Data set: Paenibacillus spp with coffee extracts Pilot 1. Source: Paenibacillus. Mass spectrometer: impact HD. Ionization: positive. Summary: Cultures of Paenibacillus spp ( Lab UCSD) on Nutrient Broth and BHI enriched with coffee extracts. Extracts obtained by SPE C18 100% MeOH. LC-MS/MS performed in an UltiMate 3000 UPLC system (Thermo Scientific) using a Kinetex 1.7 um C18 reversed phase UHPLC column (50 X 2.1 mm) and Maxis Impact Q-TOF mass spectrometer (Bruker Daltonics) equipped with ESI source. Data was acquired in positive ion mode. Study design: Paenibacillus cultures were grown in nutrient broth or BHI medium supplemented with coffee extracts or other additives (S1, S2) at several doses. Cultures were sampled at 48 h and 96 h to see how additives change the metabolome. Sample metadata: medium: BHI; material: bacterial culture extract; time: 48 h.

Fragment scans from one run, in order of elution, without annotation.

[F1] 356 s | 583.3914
{"masses": [583.3908, 582.3666, 582.8668], "heights": [100, 3, 2]}

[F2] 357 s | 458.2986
{"masses": [458.2980, 437.2709], "heights": [100, 1]}

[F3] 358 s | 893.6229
{"masses": [893.6225], "heights": [100]}

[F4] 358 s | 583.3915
{"masses": [583.3911, 582.3694, 582.8712], "heights": [100, 1, 1]}

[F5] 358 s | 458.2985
{"masses": [458.2971, 437.2699, 172.9550, 437.7780, 223.1333], "heights": [100, 1, 1, 1, 1]}

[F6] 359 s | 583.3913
{"masses": [583.3910, 582.3741, 582.8795], "heights": [100, 1, 1]}

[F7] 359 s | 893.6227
{"masses": [893.6223, 891.6075], "heights": [100, 1]}

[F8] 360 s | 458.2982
{"masses": [458.2979, 437.2778, 172.9556, 223.1356, 229.1373, 110.0392, 178.1105], "heights": [100, 1, 1, 1, 1, 1, 1]}

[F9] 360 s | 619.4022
{"masses": [619.4025, 583.3917, 583.8928, 540.0042, 584.3943, 477.9854, 558.0156, 475.9895, 393.9634, 415.9656, 455.9831, 413.9720, 541.0064, 584.8989], "heights": [100, 92, 53, 44, 20, 17, 13, 9, 6, 5, 5, 5, 4, 4]}

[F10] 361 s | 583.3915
{"masses": [583.3912, 582.3823, 582.8854, 582.0387], "heights": [100, 4, 2, 1]}

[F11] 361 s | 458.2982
{"masses": [458.2978, 172.9539, 186.9736, 184.8642, 104.9595, 223.1384, 437.7793, 240.9488, 86.0611, 178.1112, 437.2775], "heights": [100, 3, 2, 2, 1, 1, 1, 1, 1, 1, 1]}

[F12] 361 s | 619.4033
{"masses": [619.4023, 583.3908, 540.0038, 583.8926, 477.9838, 584.3952, 558.0148, 475.9878, 617.4054, 393.9632, 455.9851, 415.9656, 584.8951, 541.0026], "heights": [100, 70, 47, 43, 16, 14, 13, 7, 6, 5, 5, 4, 4, 4]}

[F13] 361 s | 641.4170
{"masses": [641.4160, 612.4110, 612.9162, 117.0236, 639.4141, 639.9156, 605.4038, 583.3938, 613.4230, 583.8893, 487.2905, 214.9469, 117.0572, 584.8922], "heights": [100, 7, 4, 2, 1, 1, 1, 1, 1, 1, 1, 1, 1, 1]}

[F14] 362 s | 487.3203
{"masses": [487.3197, 466.2961, 229.1373, 466.7958], "heights": [100, 2, 2, 1]}

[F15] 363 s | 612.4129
{"masses": [612.4126, 583.3888, 583.8931, 582.3815, 610.7026], "heights": [100, 4, 2, 1, 1]}

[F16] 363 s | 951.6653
{"masses": [951.6650], "heights": [100]}

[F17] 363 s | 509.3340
{"masses": [509.3342, 488.3075, 488.8094, 184.8680, 256.2485, 283.2482, 128.9239, 252.2521, 489.3105, 507.3254, 351.3239], "heights": [100, 2, 1, 1, 1, 1, 1, 1, 1, 1, 1]}

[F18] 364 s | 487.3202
{"masses": [487.3197, 466.2944, 466.7979], "heights": [100, 2, 1]}

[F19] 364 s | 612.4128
{"masses": [612.4121, 611.3904, 611.8892], "heights": [100, 3, 2]}

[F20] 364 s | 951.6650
{"masses": [951.6653], "heights": [100]}

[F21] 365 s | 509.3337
{"masses": [509.3335, 184.8647, 397.3304, 488.3095, 351.3245, 308.3225, 283.2451, 252.2542, 365.3369, 487.3253, 498.3210, 256.2473, 229.1331, 284.2561], "heights": [100, 2, 2, 1, 1, 1, 1, 1, 1, 1, 1, 1, 1, 1]}

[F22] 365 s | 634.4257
{"masses": [634.4252, 631.3973, 604.3967, 623.4018, 631.0723, 600.3631, 632.0356, 604.9014, 623.9067, 632.7104, 630.7390, 632.3619, 487.3218, 600.8671], "heights": [100, 5, 4, 4, 3, 3, 2, 2, 2, 2, 1, 1, 1, 1]}

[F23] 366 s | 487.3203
{"masses": [487.3195, 466.2950, 466.7990], "heights": [100, 1, 1]}

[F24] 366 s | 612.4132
{"masses": [612.4127, 611.3909, 611.8964], "heights": [100, 1, 1]}

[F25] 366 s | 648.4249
{"masses": [612.4122, 648.4238, 612.9137, 613.4143, 613.9157, 645.4138, 646.7087, 646.4209, 645.7466], "heights": [100, 92, 65, 20, 5, 4, 4, 3, 3]}

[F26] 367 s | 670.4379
{"masses": [670.4373, 634.4293, 641.4344, 612.4111, 634.9279, 117.0233, 626.4119, 667.0671, 668.4424, 667.4101, 612.9124, 626.9077, 641.9319, 604.9016], "heights": [100, 5, 3, 2, 2, 1, 1, 1, 1, 1, 1, 1, 1, 1]}

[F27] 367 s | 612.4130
{"masses": [612.4125, 611.4017, 611.9052], "heights": [100, 1, 1]}

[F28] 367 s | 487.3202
{"masses": [487.3198, 466.2957, 466.7964], "heights": [100, 2, 1]}

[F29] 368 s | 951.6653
{"masses": [951.6651, 949.6495], "heights": [100, 1]}

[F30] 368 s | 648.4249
{"masses": [612.4128, 648.4243, 612.9143, 613.4154, 613.9189, 646.4239, 646.7111, 645.7458, 645.4135, 244.1143, 614.4208], "heights": [100, 97, 64, 21, 7, 5, 4, 3, 2, 2, 2]}

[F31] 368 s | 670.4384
{"masses": [670.4378, 641.4370, 612.4097, 641.9361, 626.4105, 117.0228, 668.4416, 519.2581, 229.1394, 667.4115, 634.4208, 612.9136, 604.3951, 634.9346], "heights": [100, 3, 3, 2, 1, 1, 1, 1, 1, 1, 1, 1, 1, 1]}

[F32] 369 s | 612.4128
{"masses": [612.4126, 610.7210], "heights": [100, 1]}

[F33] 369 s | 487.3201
{"masses": [487.3193, 466.2964, 466.7960, 229.1355], "heights": [100, 1, 1, 1]}

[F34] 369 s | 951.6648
{"masses": [951.6646, 949.6478], "heights": [100, 2]}

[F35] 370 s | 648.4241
{"masses": [648.4233, 612.4120, 612.9142, 613.4169, 646.4261, 613.9165, 611.9048, 244.1131, 611.3976, 645.4119, 645.7525], "heights": [100, 94, 56, 22, 7, 7, 5, 4, 4, 2, 2]}

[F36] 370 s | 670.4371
{"masses": [670.4371, 641.4340, 641.9361, 668.4377, 642.4359, 634.4206, 612.4163, 519.2559, 667.0660, 212.0856, 440.2416, 633.9225, 647.3865, 487.8206], "heights": [100, 14, 8, 3, 3, 3, 2, 2, 2, 2, 1, 1, 1, 1]}

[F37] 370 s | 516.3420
{"masses": [516.3412, 495.3134, 495.8157, 487.3172, 301.1976], "heights": [100, 1, 1, 1, 1]}

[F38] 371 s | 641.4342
{"masses": [641.4336, 612.4130, 612.9133, 613.4167, 117.0596, 611.4076, 611.9077, 604.4007], "heights": [100, 6, 3, 1, 1, 1, 1, 1]}

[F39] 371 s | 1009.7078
{"masses": [1009.7068, 157.0979], "heights": [100, 1]}

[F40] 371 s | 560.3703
{"masses": [560.3690, 516.3403, 516.8425, 517.3453, 557.3448, 301.1959, 557.6923, 486.4281, 556.8401, 229.1353, 558.0204, 517.8477, 157.0955, 360.1791], "heights": [100, 24, 16, 6, 5, 5, 3, 2, 2, 2, 2, 1, 1, 1]}

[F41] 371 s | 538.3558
{"masses": [538.3555, 355.0586, 284.9928, 517.3369, 223.0446, 157.0960, 215.1199, 527.3364, 371.0916, 357.0562, 311.2833, 299.0527, 356.0558, 104.9605], "heights": [100, 4, 2, 1, 1, 1, 1, 1, 1, 1, 1, 1, 1, 1]}

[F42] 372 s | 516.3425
{"masses": [516.3420, 495.3175, 495.8190], "heights": [100, 2, 1]}

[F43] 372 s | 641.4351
{"masses": [641.4344, 612.4130, 611.4061], "heights": [100, 1, 1]}

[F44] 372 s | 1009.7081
{"masses": [1009.7072], "heights": [100]}

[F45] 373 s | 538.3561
{"masses": [538.3553, 517.3392, 355.0614, 223.0446, 517.8306, 527.3334, 284.9958, 282.2636, 284.2741, 535.3552, 311.2832], "heights": [100, 1, 1, 1, 1, 1, 1, 1, 1, 1, 1]}

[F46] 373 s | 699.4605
{"masses": [699.4595, 663.4468, 663.9448, 641.4356, 696.0724, 655.4311, 641.9333, 664.4519, 516.8489, 696.4169, 697.9567, 697.4641, 655.9330, 633.4246], "heights": [100, 11, 6, 3, 3, 2, 2, 2, 2, 2, 1, 1, 1, 1]}

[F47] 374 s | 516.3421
{"masses": [516.3417, 495.3172, 495.8215], "heights": [100, 2, 1]}

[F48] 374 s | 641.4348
{"masses": [641.4345, 117.0605], "heights": [100, 1]}

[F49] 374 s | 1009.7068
{"masses": [1009.7073], "heights": [100]}

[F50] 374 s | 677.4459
{"masses": [641.4335, 677.4456, 641.9365, 642.4370, 642.9388, 675.4474, 640.4291, 674.4249], "heights": [100, 88, 66, 26, 9, 3, 2, 2]}

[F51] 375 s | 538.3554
{"masses": [538.3547, 527.3344, 516.3377, 517.3309, 282.2633, 497.2666, 200.1198, 527.8293, 363.1665, 215.1208, 516.8411, 284.2796, 311.2791, 281.2820], "heights": [100, 3, 2, 2, 2, 2, 1, 1, 1, 1, 1, 1, 1, 1]}

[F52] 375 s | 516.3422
{"masses": [516.3417, 495.3180, 495.8180], "heights": [100, 2, 1]}

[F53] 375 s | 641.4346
{"masses": [641.4339, 640.4260, 640.9283], "heights": [100, 2, 1]}

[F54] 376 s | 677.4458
{"masses": [641.4344, 677.4443, 641.9350, 642.4370, 642.9366, 675.4485, 674.4291, 640.4232, 674.7614, 674.0925], "heights": [100, 73, 66, 27, 7, 6, 3, 3, 2, 2]}

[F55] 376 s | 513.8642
{"masses": [495.3169, 495.8189, 496.3223, 256.2463, 123.0859, 157.0972, 99.0474, 371.2341, 283.2481, 273.1516, 429.2763, 505.3289], "heights": [100, 52, 16, 13, 6, 6, 6, 6, 5, 5, 5, 5]}

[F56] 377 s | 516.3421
{"masses": [516.3417, 495.3198, 495.8196], "heights": [100, 2, 1]}

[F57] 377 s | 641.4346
{"masses": [641.4349, 611.4028], "heights": [100, 1]}

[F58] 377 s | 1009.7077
{"masses": [1009.7076, 1007.6957], "heights": [100, 2]}

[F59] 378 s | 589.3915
{"masses": [589.3909, 545.3613, 516.3409, 545.8647, 586.3606, 585.8623, 516.8427, 587.5461, 546.3667, 586.0380, 586.7045, 519.2570, 568.8679, 568.3690], "heights": [100, 8, 7, 5, 5, 3, 3, 2, 2, 2, 2, 2, 1, 1]}

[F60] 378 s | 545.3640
{"masses": [545.3635, 516.3423, 516.8448, 524.8441, 524.3361, 104.9587], "heights": [100, 3, 1, 1, 1, 1]}

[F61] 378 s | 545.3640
{"masses": [545.3633, 516.3412, 524.8409, 524.3399], "heights": [100, 1, 1, 1]}

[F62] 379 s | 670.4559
{"masses": [670.4553, 641.4346, 641.9342, 640.4297, 642.4388, 640.9231, 645.0767, 184.8654], "heights": [100, 5, 3, 2, 1, 1, 1, 1]}

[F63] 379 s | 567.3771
{"masses": [567.3767, 546.3524, 214.9473, 157.0958, 556.3517, 211.1219, 546.8536, 547.3506, 565.3614], "heights": [100, 2, 1, 1, 1, 1, 1, 1, 1]}

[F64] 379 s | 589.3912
{"masses": [589.3915, 545.3637, 545.8653, 546.3691, 586.3707, 586.0403, 587.5431, 586.7101, 546.8718, 585.8598, 519.2570, 587.0450, 381.2892, 310.2970], "heights": [100, 37, 24, 10, 6, 5, 4, 3, 3, 2, 2, 2, 2, 2]}

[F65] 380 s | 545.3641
{"masses": [545.3635, 524.3401, 524.8406], "heights": [100, 2, 1]}

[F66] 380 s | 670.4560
{"masses": [670.4555, 641.4341, 640.4269, 641.9380], "heights": [100, 1, 1, 1]}

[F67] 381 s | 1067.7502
{"masses": [1067.7484], "heights": [100]}

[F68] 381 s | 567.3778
{"masses": [567.3769, 556.3554, 230.0964, 556.8536, 546.8580, 547.3531, 214.9478], "heights": [100, 1, 1, 1, 1, 1, 1]}

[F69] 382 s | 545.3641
{"masses": [545.3636, 524.3405, 524.8429], "heights": [100, 1, 1]}

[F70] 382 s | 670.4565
{"masses": [670.4559, 669.4438, 669.9464, 669.7656], "heights": [100, 2, 1, 1]}

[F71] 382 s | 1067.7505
{"masses": [1067.7500], "heights": [100]}

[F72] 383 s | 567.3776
{"masses": [567.3763, 556.3528, 282.2647, 556.8535, 546.8626, 230.0940, 546.3514, 564.6004, 545.3618, 310.3032, 281.2855, 557.3561, 433.2379, 200.9301], "heights": [100, 5, 2, 2, 1, 1, 1, 1, 1, 1, 1, 1, 1, 1]}

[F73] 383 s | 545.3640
{"masses": [545.3640, 524.3403, 524.8420], "heights": [100, 1, 1]}

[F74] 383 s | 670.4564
{"masses": [670.4561, 640.4272], "heights": [100, 1]}

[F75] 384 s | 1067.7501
{"masses": [1067.7502], "heights": [100]}

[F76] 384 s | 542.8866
{"masses": [524.3409, 524.8436, 157.0963, 525.3394, 371.2287, 540.5305, 215.1459, 429.2758, 99.0468], "heights": [100, 60, 36, 15, 7, 7, 6, 6, 4]}

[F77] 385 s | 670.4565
{"masses": [670.4561, 640.4252], "heights": [100, 1]}

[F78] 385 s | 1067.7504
{"masses": [1067.7496, 1065.7301], "heights": [100, 2]}

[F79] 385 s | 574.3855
{"masses": [574.3854, 545.3649, 545.8652, 553.3615, 251.1342, 546.3682, 211.1243, 571.7001, 571.3639, 223.1367, 554.3658, 553.8663, 572.0358, 157.0971], "heights": [100, 9, 4, 1, 1, 1, 1, 1, 1, 1, 1, 1, 1, 1]}

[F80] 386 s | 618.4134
{"masses": [618.4124, 540.0044, 574.3849, 545.3629, 574.8865, 545.8657, 477.9846, 558.0164, 615.5768, 615.3829, 475.9882, 614.8796, 616.5844, 455.9836], "heights": [100, 18, 11, 10, 8, 7, 7, 5, 4, 3, 3, 3, 3, 3]}

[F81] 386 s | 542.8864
{"masses": [524.3405, 524.8417, 525.3444, 540.5342, 157.0955, 184.8650, 99.0464, 186.9747, 104.9595, 256.2496, 540.2787, 215.1415, 311.2808, 371.2339], "heights": [100, 62, 32, 26, 17, 17, 12, 11, 10, 8, 7, 7, 7, 7]}

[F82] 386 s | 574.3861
{"masses": [574.3854, 545.3640, 553.3620, 553.8625, 545.8649, 157.0968], "heights": [100, 2, 1, 1, 1, 1]}

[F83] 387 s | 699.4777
{"masses": [699.4775, 670.4561, 670.9540, 669.4464, 671.4573, 669.9510, 117.0598], "heights": [100, 6, 4, 1, 1, 1, 1]}

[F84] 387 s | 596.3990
{"masses": [596.3986, 310.3004, 575.3735, 157.0953, 585.3762, 576.3707, 585.8815, 575.8770, 214.9476, 228.9653, 311.3039], "heights": [100, 1, 1, 1, 1, 1, 1, 1, 1, 1, 1]}

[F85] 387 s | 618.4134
{"masses": [618.4120, 574.3850, 574.8855, 540.0035, 575.3885, 477.9840, 615.5785, 558.0154, 616.5838, 575.8870, 475.9874, 615.3896, 415.9648, 455.9859], "heights": [100, 43, 29, 28, 12, 9, 8, 8, 5, 4, 4, 4, 3, 3]}

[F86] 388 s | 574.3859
{"masses": [574.3853, 553.3608, 553.8635], "heights": [100, 1, 1]}

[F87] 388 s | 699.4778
{"masses": [699.4771, 670.4530, 669.4505, 670.9579], "heights": [100, 1, 1, 1]}

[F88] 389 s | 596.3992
{"masses": [596.3986, 585.3777, 310.2995, 575.3763, 575.8775, 576.3720, 228.9644, 574.3849, 311.3014], "heights": [100, 1, 1, 1, 1, 1, 1, 1, 1]}

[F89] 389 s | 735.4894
{"masses": [735.4882, 699.4775, 699.9790, 700.4810, 700.9821, 733.4911, 733.9890, 574.3840, 691.4652], "heights": [100, 95, 72, 32, 11, 5, 5, 2, 2]}

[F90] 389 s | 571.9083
{"masses": [553.3610, 553.8636, 157.0975, 568.8851, 554.3617, 569.3921, 568.3851, 99.0465, 554.8752, 371.2297, 429.2757, 215.1445, 569.8876], "heights": [100, 44, 35, 29, 13, 11, 9, 8, 7, 7, 7, 6, 5]}

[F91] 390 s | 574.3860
{"masses": [574.3856, 553.3618, 553.8649], "heights": [100, 1, 1]}
